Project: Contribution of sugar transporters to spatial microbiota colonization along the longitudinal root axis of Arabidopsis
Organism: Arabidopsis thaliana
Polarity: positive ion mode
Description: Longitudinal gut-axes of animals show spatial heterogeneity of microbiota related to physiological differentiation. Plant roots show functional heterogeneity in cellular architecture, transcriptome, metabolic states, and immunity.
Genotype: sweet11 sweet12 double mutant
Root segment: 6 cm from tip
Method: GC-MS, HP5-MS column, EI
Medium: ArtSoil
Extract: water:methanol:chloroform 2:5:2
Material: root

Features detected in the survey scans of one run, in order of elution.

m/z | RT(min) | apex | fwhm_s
217.0 | 10.27 | 1.2e3 | 2
189.0 | 10.29 | 1.2e3 | 2
174.1 | 10.29 | 4.9e3 | 2
290.1 | 10.29 | 1.8e3 | 2
100.0 | 10.29 | 1.4e3 | 1
175.0 | 10.29 | 1.3e3 | 2
86.0 | 10.29 | 1.2e3 | 2
248.1 | 10.29 | 5.5e3 | 2
144.0 | 10.30 | 1.2e3 | 1
129.0 | 10.32 | 2.1e3 | 2
257.0 | 10.32 | 1.7e3 | 2
185.1 | 10.33 | 1.7e3 | 2
96.0 | 10.33 | 1.2e3 | 28
350.1 | 10.36 | 1.7e3 | 1
142.0 | 10.37 | 1.9e3 | 2
185.1 | 10.39 | 1.3e3 | 2
129.0 | 10.39 | 2.7e3 | 2
70.0 | 10.39 | 1.8e3 | 2
205.0 | 10.40 | 1.3e3 | 2
201.0 | 10.40 | 1.3e3 | 1
257.1 | 10.43 | 3.9e3 | 2
142.0 | 10.45 | 3.2e3 | 2
283.2 | 10.45 | 1.3e3 | 2
85.0 | 10.45 | 2.1e3 | 2
258.0 | 10.46 | 2.1e3 | 1
156.0 | 10.50 | 1.6e3 | 3
145.0 | 10.51 | 1.4e3 | 2
117.0 | 10.51 | 6.4e3 | 2
146.1 | 10.51 | 1.7e3 | 3
201.0 | 10.51 | 1.3e3 | 2
229.1 | 10.52 | 7.8e3 | 2
132.0 | 10.52 | 2.7e3 | 2
129.0 | 10.52 | 2.5e3 | 2
142.0 | 10.54 | 3.4e3 | 2
71.1 | 10.56 | 3.3e3 | 2
99.0 | 10.56 | 1.4e3 | 3
85.1 | 10.56 | 2.7e3 | 3
113.0 | 10.56 | 1.2e3 | 3
115.0 | 10.57 | 2.0e3 | 2
283.1 | 10.57 | 5.8e3 | 1
